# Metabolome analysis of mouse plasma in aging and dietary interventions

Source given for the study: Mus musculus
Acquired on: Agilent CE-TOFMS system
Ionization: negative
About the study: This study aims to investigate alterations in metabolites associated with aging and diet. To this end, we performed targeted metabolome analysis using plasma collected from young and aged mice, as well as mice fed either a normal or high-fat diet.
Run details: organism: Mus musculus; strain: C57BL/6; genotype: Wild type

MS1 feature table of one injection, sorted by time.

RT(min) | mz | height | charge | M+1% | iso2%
9.08 | 123.991 | 1.8e3 | - | - | -
9.08 | 61.764 | 1.6e3 | - | - | -
9.09 | 124.036 | 2.4e3 | - | - | -
9.09 | 92.509 | 2.0e3 | - | - | -
9.11 | 58.829 | 4.2e3 | - | - | -
9.11 | 60.781 | 3.3e3 | - | - | -
9.11 | 60.926 | 2.6e3 | - | - | -
9.13 | 59.886 | 8.6e3 | - | - | -
9.13 | 120.173 | 7.4e3 | - | - | -
9.13 | 118.173 | 2.0e3 | - | - | -
9.13 | 61.427 | 2.0e3 | - | - | -
9.13 | 106.021 | 1.7e3 | - | - | -
9.13 | 61.957 | 1.3e3 | - | - | -
9.15 | 120.779 | 2.7e3 | - | - | -
9.16 | 120.676 | 3.1e3 | - | - | -
9.17 | 61.272 | 2.1e3 | - | - | -
9.17 | 118.407 | 1.9e3 | - | - | -
9.17 | 61.737 | 1.5e3 | - | - | -
9.17 | 121.855 | 1.4e3 | - | - | -
9.17 | 62.190 | 1.3e3 | - | - | -
9.18 | 118.438 | 1.7e3 | - | - | -
9.18 | 118.729 | 1.6e3 | - | - | -
9.19 | 60.166 | 7.3e3 | - | - | -
9.20 | 92.190 | 4.7e3 | - | - | -
9.20 | 120.523 | 3.8e3 | - | - | -
9.20 | 92.581 | 1.7e3 | - | - | -
9.21 | 60.112 | 8.8e3 | - | - | -
9.21 | 121.509 | 1.6e3 | - | - | -
9.21 | 65.999 | 1.6e3 | - | - | -
9.22 | 120.881 | 2.6e3 | - | - | -
9.22 | 682.026 | 1.4e3 | - | - | -
9.23 | 61.089 | 3.5e3 | - | - | -
9.23 | 194.984 | 2.8e3 | - | - | -
9.25 | 75.980 | 2.5e3 | - | - | -
9.25 | 194.989 | 2.4e3 | - | - | -
9.26 | 60.215 | 6.9e3 | - | - | -
9.26 | 60.374 | 4.7e3 | - | - | -
9.26 | 58.669 | 3.9e3 | - | - | -
9.26 | 60.645 | 3.5e3 | - | - | -
9.26 | 92.291 | 3.4e3 | - | - | -
9.26 | 92.425 | 2.4e3 | - | - | -
9.26 | 121.316 | 1.9e3 | - | - | -
9.27 | 60.392 | 4.5e3 | - | - | -
9.27 | 92.548 | 1.8e3 | - | - | -
9.28 | 118.603 | 1.8e3 | - | - | -
9.28 | 117.997 | 1.7e3 | - | - | -
9.28 | 344.977 | 1.5e3 | - | - | -
9.30 | 120.626 | 3.3e3 | - | - | -
9.31 | 60.233 | 6.2e3 | - | - | -
9.31 | 60.491 | 4.1e3 | - | - | -
9.31 | 120.485 | 4.0e3 | - | - | -
9.31 | 60.963 | 2.5e3 | - | - | -
9.32 | 120.830 | 2.7e3 | - | - | -
9.32 | 61.490 | 1.7e3 | - | - | -
9.33 | 666.025 | 1.5e3 | - | - | -
9.35 | 121.175 | 2.4e3 | - | - | -
9.35 | 123.989 | 1.8e3 | - | - | -
9.36 | 122.041 | 2.8e3 | - | - | -
9.36 | 62.026 | 2.6e3 | - | - | -
9.36 | 123.993 | 1.7e3 | - | - | -
9.36 | 62.066 | 1.3e3 | - | - | -
9.37 | 120.613 | 3.1e3 | - | - | -
9.38 | 121.612 | 1.6e3 | - | - | -
9.39 | 124.035 | 2.3e3 | - | - | -
9.39 | 92.486 | 2.0e3 | - | - | -
9.39 | 61.673 | 1.5e3 | - | - | -
9.40 | 61.691 | 1.5e3 | - | - | -
9.41 | 60.582 | 3.7e3 | - | - | -
9.41 | 134.043 | 2.8e3 | - | - | -
9.41 | 118.926 | 1.7e3 | - | - | -
9.41 | 86.003 | 1.3e3 | - | - | -
9.42 | 119.981 | 6.2e3 | - | - | -
9.42 | 60.690 | 3.5e3 | - | - | -
9.42 | 121.207 | 2.2e3 | - | - | -
9.42 | 121.573 | 1.6e3 | - | - | -
9.43 | 61.139 | 2.6e3 | - | - | -
9.43 | 61.190 | 2.5e3 | - | - | -
9.43 | 118.451 | 1.7e3 | - | - | -
9.45 | 118.501 | 1.8e3 | - | - | -
9.45 | 72.993 | 1.5e3 | - | - | -
9.46 | 60.940 | 2.5e3 | - | - | -
9.46 | 121.740 | 1.5e3 | - | - | -
9.46 | 61.728 | 1.5e3 | - | - | -
9.47 | 120.268 | 5.3e3 | - | - | -
9.47 | 58.789 | 4.3e3 | - | - | -
9.49 | 106.025 | 1.9e3 | - | - | -
9.50 | 58.967 | 4.3e3 | - | - | -
9.50 | 75.983 | 2.2e3 | - | - | -
9.50 | 682.025 | 1.4e3 | - | - | -
9.51 | 120.173 | 7.3e3 | - | - | -
9.51 | 137.047 | 2.2e3 | - | - | -
9.51 | 61.820 | 1.5e3 | - | - | -
9.52 | 123.989 | 1.8e3 | - | - | -
9.53 | 58.811 | 4.0e3 | - | - | -
9.55 | 118.971 | 1.7e3 | - | - | -
9.55 | 121.881 | 1.3e3 | - | - | -
9.55 | 62.103 | 1.3e3 | - | - | -
9.56 | 58.892 | 4.0e3 | - | - | -
9.57 | 58.971 | 4.4e3 | - | - | -
9.57 | 61.149 | 2.6e3 | - | - | -
9.58 | 120.179 | 7.2e3 | - | - | -
9.58 | 120.281 | 5.3e3 | - | - | -
9.58 | 58.691 | 4.1e3 | - | - | -
9.59 | 92.218 | 4.0e3 | - | - | -
9.59 | 61.637 | 1.6e3 | - | - | -
9.60 | 120.229 | 5.8e3 | - | - | -
9.60 | 118.882 | 1.6e3 | - | - | -
9.64 | 60.491 | 4.0e3 | - | - | -
9.64 | 121.431 | 1.9e3 | - | - | -
9.65 | 60.206 | 6.2e3 | - | - | -
9.65 | 92.196 | 4.7e3 | - | - | -
9.65 | 294.981 | 2.1e3 | - | - | -
9.65 | 61.810 | 1.5e3 | - | - | -
9.66 | 60.618 | 3.6e3 | - | - | -
9.66 | 118.387 | 2.0e3 | - | - | -
9.66 | 61.417 | 1.9e3 | - | - | -
9.66 | 61.746 | 1.5e3 | - | - | -
9.67 | 121.143 | 2.7e3 | - | - | -
9.67 | 61.363 | 2.1e3 | - | - | -
9.67 | 106.021 | 1.7e3 | - | - | -
9.68 | 123.993 | 1.9e3 | - | - | -
9.68 | 61.527 | 1.8e3 | - | - | -
9.69 | 61.254 | 2.2e3 | - | - | -
9.69 | 118.641 | 1.8e3 | - | - | -
9.69 | 118.933 | 1.7e3 | - | - | -
9.70 | 58.825 | 4.3e3 | - | - | -
9.70 | 194.988 | 2.7e3 | - | - | -
9.70 | 682.020 | 1.5e3 | - | - | -
9.71 | 58.909 | 4.0e3 | - | - | -
9.72 | 60.881 | 2.7e3 | - | - | -
9.72 | 75.980 | 2.2e3 | - | - | -
9.72 | 92.537 | 1.9e3 | - | - | -
9.72 | 118.122 | 1.9e3 | - | - | -
9.74 | 120.536 | 3.6e3 | - | - | -
9.74 | 61.094 | 3.2e3 | - | - | -
9.75 | 120.491 | 3.9e3 | - | - | -
9.75 | 121.175 | 2.3e3 | - | - | -
9.75 | 61.710 | 1.6e3 | - | - | -
9.75 | 121.708 | 1.4e3 | - | - | -
9.76 | 60.184 | 7.0e3 | - | - | -
9.76 | 60.681 | 3.1e3 | - | - | -
9.76 | 61.153 | 2.4e3 | - | - | -
9.77 | 118.210 | 2.1e3 | - | - | -
9.78 | 123.989 | 2.1e3 | - | - | -
9.78 | 121.451 | 1.9e3 | - | - | -
9.79 | 60.772 | 2.9e3 | - | - | -
9.80 | 60.573 | 3.7e3 | - | - | -
9.80 | 62.085 | 1.4e3 | - | - | -
9.81 | 103.004 | 8.2e3 | - | - | -
9.81 | 60.663 | 3.3e3 | - | - | -
9.81 | 122.036 | 2.5e3 | - | - | -
9.81 | 118.451 | 1.8e3 | - | - | -
9.82 | 60.817 | 2.9e3 | - | - | -
9.82 | 92.425 | 2.8e3 | - | - | -
9.84 | 60.305 | 5.6e3 | - | - | -
9.85 | 61.582 | 1.7e3 | - | - | -
9.85 | 65.999 | 1.5e3 | - | - | -
9.85 | 118.895 | 1.5e3 | - | - | -
9.86 | 92.190 | 4.7e3 | - | - | -
9.86 | 92.369 | 2.8e3 | - | - | -
9.86 | 121.176 | 2.4e3 | - | - | -
9.86 | 121.573 | 1.7e3 | - | - | -
9.87 | 94.018 | 4.7e3 | - | - | -
9.87 | 58.744 | 4.2e3 | - | - | -
9.88 | 120.274 | 5.2e3 | - | - | -
9.88 | 58.967 | 4.6e3 | - | - | -
9.88 | 134.044 | 2.9e3 | - | - | -
9.89 | 152.059 | 2.0e3 | - | - | -
9.89 | 118.110 | 1.9e3 | - | - | -
9.89 | 118.691 | 1.7e3 | - | - | -
9.91 | 60.645 | 3.4e3 | - | - | -
9.91 | 118.933 | 1.7e3 | - | - | -
9.91 | 121.772 | 1.4e3 | - | - | -
9.92 | 123.993 | 1.8e3 | - | - | -
9.94 | 58.776 | 4.2e3 | - | - | -
9.94 | 60.740 | 3.1e3 | - | - | -
9.94 | 60.867 | 2.7e3 | - | - | -
9.94 | 124.036 | 2.4e3 | 3 | 24 | -
9.94 | 121.201 | 2.1e3 | - | - | -
9.94 | 118.970 | 1.8e3 | - | - | -
9.94 | 72.995 | 1.5e3 | - | - | -
9.94 | 121.868 | 1.4e3 | - | - | -
9.95 | 58.722 | 4.3e3 | - | - | -
9.95 | 60.835 | 2.7e3 | - | - | -
9.96 | 60.283 | 5.5e3 | - | - | -
9.96 | 58.678 | 4.2e3 | - | - | -
9.96 | 60.469 | 4.0e3 | - | - | -
9.96 | 60.609 | 3.6e3 | - | - | -
9.97 | 120.173 | 7.0e3 | - | - | -
9.97 | 89.027 | 1.4e3 | - | - | -
9.98 | 60.184 | 7.2e3 | - | - | -
9.98 | 91.004 | 5.1e3 | - | - | -
9.98 | 121.246 | 2.3e3 | - | - | -
9.98 | 118.793 | 1.6e3 | - | - | -
9.98 | 117.958 | 1.4e3 | - | - | -
9.99 | 59.895 | 8.3e3 | - | - | -
9.99 | 61.764 | 1.5e3 | - | - | -
9.99 | 666.023 | 1.4e3 | - | - | -
10.00 | 194.989 | 2.8e3 | - | - | -
10.01 | 152.064 | 1.9e3 | - | - | -
10.02 | 120.664 | 3.1e3 | - | - | -
10.04 | 121.740 | 1.5e3 | - | - | -
10.06 | 120.485 | 3.8e3 | - | - | -
10.08 | 92.190 | 4.6e3 | - | - | -
10.08 | 62.028 | 2.3e3 | - | - | -
10.09 | 120.172 | 7.0e3 | - | - | -
10.09 | 60.346 | 5.2e3 | - | - | -
10.09 | 58.972 | 4.5e3 | - | - | -
10.09 | 194.983 | 2.6e3 | - | - | -
10.09 | 121.176 | 2.3e3 | - | - | -
10.09 | 61.710 | 1.6e3 | - | - | -
10.09 | 92.671 | 1.3e3 | - | - | -
10.10 | 60.166 | 7.1e3 | - | - | -
10.11 | 124.040 | 1.9e3 | - | - | -
10.11 | 121.413 | 1.8e3 | - | - | -
10.12 | 61.463 | 1.8e3 | - | - | -
10.15 | 104.000 | 2.3e3 | - | - | -
10.15 | 118.482 | 1.9e3 | - | - | -
10.15 | 61.828 | 1.4e3 | - | - | -
10.16 | 59.886 | 8.3e3 | - | - | -
10.16 | 120.587 | 3.2e3 | - | - | -
10.18 | 118.933 | 1.7e3 | - | - | -
10.18 | 121.855 | 1.4e3 | - | - | -
10.19 | 118.679 | 1.6e3 | - | - | -
10.20 | 58.847 | 4.2e3 | - | - | -
10.21 | 99.008 | 6.7e3 | - | - | -
10.21 | 120.849 | 2.5e3 | - | - | -
10.21 | 113.024 | 2.4e3 | - | - | -
10.23 | 60.166 | 6.8e3 | - | - | -
10.23 | 58.713 | 4.1e3 | - | - | -
10.23 | 92.671 | 1.4e3 | - | - | -
10.24 | 59.927 | 7.9e3 | - | - | -
10.24 | 60.319 | 5.1e3 | - | - | -
10.24 | 60.949 | 2.5e3 | - | - | -
10.24 | 61.381 | 1.9e3 | - | - | -
10.24 | 118.375 | 1.8e3 | - | - | -
10.26 | 58.682 | 4.1e3 | - | - | -
10.26 | 92.581 | 1.7e3 | - | - | -
10.27 | 60.776 | 3.1e3 | - | - | -
10.28 | 61.454 | 2.0e3 | - | - | -
10.29 | 60.184 | 6.7e3 | - | - | -
10.30 | 61.518 | 1.8e3 | - | - | -
10.30 | 61.636 | 1.7e3 | - | - | -
10.30 | 344.976 | 1.4e3 | - | - | -
10.31 | 61.089 | 3.1e3 | - | - | -
10.31 | 61.140 | 2.5e3 | - | - | -
10.33 | 60.129 | 8.9e3 | - | - | -
10.33 | 58.856 | 4.4e3 | - | - | -
10.33 | 121.342 | 2.1e3 | - | - | -
10.34 | 61.801 | 1.5e3 | - | - | -
10.36 | 61.509 | 1.9e3 | - | - | -
10.36 | 118.927 | 1.6e3 | - | - | -
10.37 | 60.591 | 3.6e3 | - | - | -
10.37 | 144.995 | 2.7e3 | - | - | -
10.38 | 120.281 | 5.1e3 | - | - | -
10.38 | 294.982 | 2.0e3 | - | - | -
10.39 | 96.974 | 2.0e3 | - | - | -
10.40 | 58.758 | 4.3e3 | - | - | -
10.40 | 58.673 | 4.0e3 | - | - | -
10.43 | 60.211 | 6.3e3 | - | - | -
10.43 | 58.971 | 4.4e3 | - | - | -
10.43 | 120.779 | 2.9e3 | - | - | -
10.43 | 92.671 | 1.4e3 | - | - | -
10.44 | 60.238 | 6.2e3 | - | - | -
10.44 | 60.699 | 3.2e3 | - | - | -
10.44 | 67.968 | 1.4e3 | - | - | -
10.45 | 60.804 | 2.9e3 | - | - | -
10.45 | 121.573 | 1.6e3 | - | - | -
10.45 | 682.029 | 1.5e3 | - | - | -
10.46 | 122.046 | 2.6e3 | - | - | -
10.48 | 59.904 | 8.2e3 | - | - | -
10.48 | 92.313 | 3.2e3 | - | - | -
10.48 | 61.847 | 1.4e3 | - | - | -
10.49 | 58.811 | 4.3e3 | - | - | -
10.49 | 120.580 | 3.7e3 | - | - | -
10.49 | 106.021 | 2.1e3 | - | - | -
10.49 | 118.970 | 1.6e3 | - | - | -
10.50 | 120.613 | 3.4e3 | - | - | -
10.50 | 120.664 | 3.0e3 | - | - | -
10.50 | 120.996 | 2.3e3 | - | - | -
10.51 | 60.184 | 6.7e3 | - | - | -
10.51 | 60.827 | 2.7e3 | - | - | -
10.51 | 141.018 | 1.3e3 | - | - | -
10.54 | 145.008 | 9.0e3 | - | - | -
10.55 | 118.558 | 1.9e3 | - | - | -
10.55 | 61.874 | 1.4e3 | - | - | -
10.56 | 60.166 | 7.1e3 | - | - | -
10.56 | 72.995 | 1.7e3 | - | - | -
10.56 | 115.006 | 1.4e3 | - | - | -
10.57 | 61.956 | 1.3e3 | - | - | -
10.58 | 120.689 | 3.1e3 | - | - | -
10.58 | 121.495 | 1.7e3 | - | - | -
10.59 | 58.918 | 4.0e3 | - | - | -
10.59 | 120.740 | 2.9e3 | - | - | -
10.59 | 120.855 | 2.7e3 | - | - | -
10.59 | 118.134 | 2.0e3 | - | - | -
10.59 | 77.022 | 1.7e3 | - | - | -
10.60 | 92.191 | 5.6e3 | - | - | -
10.60 | 60.419 | 4.7e3 | - | - | -
10.60 | 73.030 | 1.8e3 | - | - | -
10.61 | 118.482 | 2.0e3 | - | - | -
10.63 | 60.491 | 4.0e3 | - | - | -
10.63 | 194.983 | 2.8e3 | - | - | -
10.63 | 121.471 | 1.9e3 | - | - | -
10.63 | 118.615 | 1.7e3 | - | - | -
10.63 | 61.627 | 1.7e3 | - | - | -
10.64 | 60.650 | 3.5e3 | - | - | -
10.65 | 58.900 | 4.2e3 | - | - | -
10.65 | 120.753 | 3.0e3 | - | - | -
10.65 | 118.311 | 2.0e3 | - | - | -
10.65 | 118.425 | 1.9e3 | - | - | -
10.66 | 152.063 | 1.9e3 | - | - | -
10.67 | 120.485 | 4.0e3 | - | - | -
10.69 | 121.175 | 2.4e3 | - | - | -
10.69 | 61.509 | 1.7e3 | - | - | -
10.70 | 152.059 | 1.8e3 | - | - | -
10.72 | 58.811 | 4.4e3 | - | - | -
10.73 | 60.609 | 3.5e3 | - | - | -
10.74 | 60.708 | 3.2e3 | - | - | -
10.74 | 121.579 | 1.6e3 | - | - | -
10.74 | 92.688 | 1.3e3 | - | - | -
10.75 | 120.173 | 7.2e3 | - | - | -
10.75 | 120.997 | 2.3e3 | - | - | -
10.75 | 123.993 | 2.0e3 | - | - | -
10.75 | 152.063 | 1.9e3 | - | - | -
10.75 | 61.536 | 1.8e3 | - | - | -
10.75 | 118.565 | 1.7e3 | - | - | -
10.75 | 118.590 | 1.7e3 | - | - | -
10.75 | 121.778 | 1.5e3 | - | - | -
10.76 | 61.381 | 2.0e3 | - | - | -
10.76 | 77.022 | 1.8e3 | - | - | -
10.76 | 61.797 | 1.5e3 | - | - | -
10.77 | 119.802 | 8.7e3 | - | - | -
10.77 | 58.545 | 3.0e3 | - | - | -
10.78 | 94.016 | 4.6e3 | - | - | -
10.78 | 66.000 | 1.5e3 | - | - | -
10.79 | 60.247 | 5.8e3 | - | - | -
10.82 | 118.933 | 1.8e3 | - | - | -
10.82 | 682.022 | 1.5e3 | - | - | -
10.83 | 58.718 | 4.2e3 | - | - | -
10.83 | 61.158 | 2.5e3 | - | - | -
10.84 | 59.949 | 7.4e3 | - | - | -
10.84 | 60.184 | 6.8e3 | - | - | -
10.84 | 61.089 | 3.2e3 | - | - | -
10.84 | 61.668 | 1.5e3 | - | - | -
10.85 | 60.401 | 4.7e3 | - | - | -
10.85 | 118.539 | 1.9e3 | - | - | -
10.85 | 123.991 | 1.8e3 | - | - | -
10.86 | 119.962 | 6.7e3 | - | - | -
10.86 | 58.793 | 4.1e3 | - | - | -
10.87 | 120.242 | 5.6e3 | - | - | -
10.87 | 60.672 | 3.3e3 | - | - | -
10.88 | 58.882 | 4.3e3 | - | - | -
10.88 | 94.991 | 2.4e3 | - | - | -
10.88 | 121.381 | 2.0e3 | - | - | -
10.88 | 61.746 | 1.5e3 | - | - | -
10.89 | 120.887 | 2.6e3 | - | - | -
10.90 | 60.112 | 9.0e3 | - | - | -
10.92 | 60.536 | 3.9e3 | - | - | -
10.93 | 60.958 | 2.4e3 | - | - | -
10.94 | 120.478 | 4.0e3 | - | - | -
10.94 | 682.030 | 1.4e3 | - | - | -
10.94 | 344.977 | 1.4e3 | - | - | -
10.95 | 60.641 | 3.4e3 | - | - | -
10.95 | 120.856 | 2.6e3 | - | - | -
10.95 | 152.059 | 1.9e3 | - | - | -
10.96 | 106.021 | 1.7e3 | - | - | -
10.97 | 118.381 | 1.9e3 | - | - | -
10.97 | 121.714 | 1.5e3 | - | - | -
10.97 | 121.759 | 1.5e3 | - | - | -
10.98 | 60.464 | 4.2e3 | - | - | -
10.98 | 60.781 | 2.9e3 | - | - | -
11.00 | 62.027 | 2.6e3 | - | - | -
11.00 | 61.263 | 2.2e3 | - | - | -
11.02 | 118.565 | 1.8e3 | - | - | -
11.03 | 120.172 | 7.8e3 | - | - | -
11.04 | 119.834 | 8.0e3 | - | - | -
11.04 | 194.984 | 2.9e3 | - | - | -
11.05 | 119.974 | 6.4e3 | - | - | -
11.05 | 58.909 | 4.0e3 | - | - | -
11.05 | 58.615 | 3.8e3 | - | - | -
11.05 | 124.035 | 2.2e3 | - | - | -
11.05 | 61.500 | 1.7e3 | - | - | -
11.05 | 117.959 | 1.6e3 | - | - | -
11.06 | 92.481 | 2.2e3 | - | - | -
11.07 | 106.025 | 1.8e3 | - | - | -
11.07 | 92.604 | 1.6e3 | - | - | -
11.08 | 60.184 | 6.5e3 | - | - | -
11.09 | 123.993 | 1.7e3 | - | - | -
11.12 | 96.974 | 2.1e3 | - | - | -
11.12 | 121.265 | 2.1e3 | - | - | -
11.14 | 118.933 | 1.7e3 | - | - | -
11.14 | 61.627 | 1.5e3 | - | - | -
11.16 | 121.522 | 1.7e3 | - | - | -
11.16 | 118.837 | 1.6e3 | - | - | -
11.17 | 60.129 | 8.9e3 | - | - | -
11.17 | 120.664 | 3.2e3 | - | - | -
11.17 | 121.425 | 1.9e3 | - | - | -
11.18 | 92.369 | 2.9e3 | - | - | -
11.18 | 120.919 | 2.5e3 | - | - | -
